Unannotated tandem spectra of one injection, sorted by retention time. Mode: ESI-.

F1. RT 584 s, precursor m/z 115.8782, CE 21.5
99.9243 <100>

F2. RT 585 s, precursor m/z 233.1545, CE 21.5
73.0153 <1> 79.0334 <1> 83.0487 <1> 173.0386 <1> 188.9417 <1> 233.1542 <100>

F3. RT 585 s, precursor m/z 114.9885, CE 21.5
59.0442 <1> 68.9942 <14> 83.9300 <1> 95.9752 <1> 96.1195 <1> 97.9300 <13> 99.8943 <1> 99.9243 <100>

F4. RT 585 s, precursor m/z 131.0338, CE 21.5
70.9389 <27> 70.9423 <8> 85.0642 <9> 87.0436 <44> 98.9377 <8> 99.9244 <33> 113.0229 <7> 113.9249 <100> 131.0336 <20>

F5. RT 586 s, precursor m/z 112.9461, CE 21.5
59.0487 <1> 68.9943 <100>

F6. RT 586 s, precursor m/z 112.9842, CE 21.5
59.0487 <1> 68.9942 <100> 112.9842 <10>

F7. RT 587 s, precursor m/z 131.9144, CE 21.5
99.9244 <7> 100.9323 <5> 115.9194 <100>

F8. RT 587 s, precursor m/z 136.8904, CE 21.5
63.0909 <3> 93.0332 <19> 116.8947 <2> 136.8905 <100>

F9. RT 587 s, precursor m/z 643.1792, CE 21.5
71.0619 <41> 100.9321 <18> 115.9195 <46> 158.9747 <100> 328.2557 <8> 371.4330 <7>

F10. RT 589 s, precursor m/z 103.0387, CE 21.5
57.0331 <100> 59.0486 <23> 99.9243 <18> 100.9244 <49> 103.0388 <41>

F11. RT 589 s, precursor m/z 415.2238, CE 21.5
70.0294 <35> 70.0337 <100> 105.9619 <11> 131.8618 <13> 271.9602 <12>

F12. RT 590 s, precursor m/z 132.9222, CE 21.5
100.9321 <10> 115.9194 <100> 116.9197 <5> 132.9221 <21>

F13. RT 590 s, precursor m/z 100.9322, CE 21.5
99.9243 <28> 100.8977 <1> 100.9246 <28> 100.9322 <100>

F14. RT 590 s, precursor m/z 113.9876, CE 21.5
57.0328 <3> 59.0484 <3> 62.8909 <3> 68.9942 <100> 69.9976 <93> 97.9298 <35> 113.9875 <20>

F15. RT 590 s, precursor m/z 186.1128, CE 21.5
104.8606 <3> 125.0958 <59> 142.8969 <11> 158.8922 <18> 186.1126 <100>

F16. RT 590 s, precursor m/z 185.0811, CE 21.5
80.8746 <7> 123.0798 <8> 125.0954 <18> 140.8986 <61> 141.0910 <100> 156.8938 <88> 185.0809 <70>

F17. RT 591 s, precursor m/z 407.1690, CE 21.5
112.9844 <100> 145.8127 <8> 223.2266 <9> 237.7346 <9> 240.9438 <9> 305.9936 <8>

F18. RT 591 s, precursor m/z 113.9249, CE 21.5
57.0331 <1> 59.0487 <1> 68.9943 <46> 69.9976 <37> 97.9299 <11> 113.9249 <100>

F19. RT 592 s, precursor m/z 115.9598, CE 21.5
99.9243 <100> 115.9580 <6>

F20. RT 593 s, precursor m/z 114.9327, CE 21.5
68.9943 <12> 71.0486 <2> 74.0305 <1> 97.9299 <10> 99.9243 <69> 114.9327 <100>

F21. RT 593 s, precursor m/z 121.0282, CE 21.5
70.8961 <8> 94.0283 <5> 121.0282 <100>

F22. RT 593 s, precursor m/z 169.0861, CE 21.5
71.0486 <6> 83.0486 <4> 97.0642 <5> 125.0594 <6> 125.0959 <100> 126.0993 <5> 169.0861 <40>

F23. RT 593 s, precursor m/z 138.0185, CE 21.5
68.9578 <3> 93.9602 <3> 108.0202 <9> 111.0520 <3> 138.0184 <100>

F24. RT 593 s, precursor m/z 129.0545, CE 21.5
70.0790 <100> 85.0281 <29> 99.9243 <53> 101.0230 <19> 129.0546 <24>

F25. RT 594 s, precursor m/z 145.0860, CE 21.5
69.9988 <11> 83.0489 <3> 83.8754 <1> 99.9246 <6> 100.9322 <71> 101.0592 <3> 101.9323 <8> 115.9194 <100> 116.9195 <13> 116.9274 <5> 145.0855 <2>

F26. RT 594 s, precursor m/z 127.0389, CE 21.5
55.9661 <31> 83.0487 <100> 127.0390 <46>

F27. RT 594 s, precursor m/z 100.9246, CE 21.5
68.9867 <22> 68.9910 <7> 100.9246 <100>

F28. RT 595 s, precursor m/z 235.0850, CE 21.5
51.0143 <14> 90.9322 <46> 97.9886 <15> 102.9322 <30> 103.9187 <38> 106.9271 <21> 128.9834 <29> 145.0158 <100> 146.9586 <52> 178.0396 <17> 202.9398 <25> 211.8240 <17> 214.8289 <16>

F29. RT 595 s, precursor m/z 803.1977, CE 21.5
91.0203 <28> 134.1695 <4> 165.0398 <100> 177.1848 <4> 223.0280 <64> 239.0593 <65> 537.8506 <5> 788.9380 <6>

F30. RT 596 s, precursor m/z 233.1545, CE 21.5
83.0487 <2> 201.9393 <1> 233.1542 <100>

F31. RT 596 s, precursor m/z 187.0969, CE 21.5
97.9300 <2> 99.9244 <3> 100.9322 <2> 113.9249 <5> 115.9191 <2> 116.9273 <3> 125.0959 <42> 126.0994 <2> 142.8970 <6> 143.0701 <2> 143.8975 <12> 158.8920 <15> 159.8929 <17> 169.0857 <2> 187.0968 <100>

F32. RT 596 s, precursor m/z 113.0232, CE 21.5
68.9942 <100>

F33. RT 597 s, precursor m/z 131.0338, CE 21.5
55.0804 <4> 85.0642 <8> 87.0437 <23> 94.8999 <4> 98.9375 <7> 99.9243 <36> 113.9249 <100> 123.1043 <3> 131.0336 <10>

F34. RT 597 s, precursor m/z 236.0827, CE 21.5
87.9237 <10> 91.9299 <25> 94.9420 <9> 103.9188 <28> 107.9251 <10> 145.9292 <10> 162.8940 <9> 174.0084 <28> 176.0243 <73> 178.0402 <100> 236.0825 <29>

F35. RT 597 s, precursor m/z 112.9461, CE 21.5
59.0487 <1> 68.9942 <100>

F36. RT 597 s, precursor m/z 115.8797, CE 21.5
71.0933 <10> 99.9243 <100>

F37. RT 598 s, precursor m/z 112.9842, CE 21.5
59.0487 <1> 68.9942 <100> 70.4405 <1> 112.9843 <9>

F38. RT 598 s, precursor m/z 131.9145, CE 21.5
99.9243 <7> 100.9322 <6> 115.9194 <100>

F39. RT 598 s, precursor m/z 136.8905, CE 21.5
93.0332 <14> 136.8905 <100>

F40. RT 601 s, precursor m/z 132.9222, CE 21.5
100.9322 <10> 115.9194 <100> 116.9195 <5> 132.9222 <21>

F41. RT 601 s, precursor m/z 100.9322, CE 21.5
99.9243 <29> 100.8985 <1> 100.9246 <26> 100.9322 <100>

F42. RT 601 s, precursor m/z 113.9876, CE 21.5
50.9857 <2> 53.0105 <2> 57.0331 <3> 68.9943 <100> 69.9976 <86> 97.9297 <38> 113.9874 <18>

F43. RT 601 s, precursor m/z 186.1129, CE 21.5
71.0284 <18> 118.0403 <3> 119.1379 <3> 125.0959 <61> 127.8880 <4> 136.8593 <3> 139.8885 <5> 141.9035 <5> 142.0944 <3> 142.8969 <13> 158.8918 <16> 186.1127 <100>

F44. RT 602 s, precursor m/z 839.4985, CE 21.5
89.8904 <1> 207.0403 <1> 225.2155 <1> 228.1245 <1> 290.2120 <1> 329.3593 <1> 378.4586 <1> 379.1795 <1> 395.2073 <1> 433.6861 <1> 564.3151 <1> 800.2500 <1> 826.0339 <1> 839.4985 <100>

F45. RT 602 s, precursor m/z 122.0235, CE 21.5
59.9657 <6> 66.9369 <7> 94.0283 <29> 122.0236 <100>

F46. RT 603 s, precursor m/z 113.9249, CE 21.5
57.0328 <1> 59.0486 <1> 68.9942 <32> 69.9976 <28> 97.9298 <11> 113.9249 <100>

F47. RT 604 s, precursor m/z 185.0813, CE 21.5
65.0607 <7> 71.0052 <12> 71.0093 <33> 125.0961 <27> 127.8882 <8> 140.8989 <76> 141.0907 <98> 141.9035 <11> 156.8940 <100> 185.0814 <65>

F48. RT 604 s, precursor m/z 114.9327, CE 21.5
68.9942 <18> 97.9300 <10> 99.9243 <74> 114.9327 <100>

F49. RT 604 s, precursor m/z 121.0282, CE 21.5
56.9440 <2> 70.8976 <13> 74.0771 <2> 94.0283 <5> 114.8877 <2> 121.0282 <100>

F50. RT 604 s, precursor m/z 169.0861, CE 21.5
97.0643 <5> 123.0798 <3> 125.0594 <9> 125.0959 <100> 144.0898 <4> 169.0863 <38>

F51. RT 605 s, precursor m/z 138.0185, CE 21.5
84.0382 <3> 108.0204 <10> 111.0078 <3> 138.0185 <100>

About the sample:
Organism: Solanum lycopersicum
Mass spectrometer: Thermo Q Exactive Plus Orbitrap
Sample: extract: isopropanol/chloroform/methanol lipid extraction; material: roots; method: C30 reversed phase, negative mode; treatment: hypoxia (48 h waterlogging); strain: Moneymaker; chromatography: Reversed phase; Thermo Accucore C30 (150 x 2.1mm,2.6um)
Study: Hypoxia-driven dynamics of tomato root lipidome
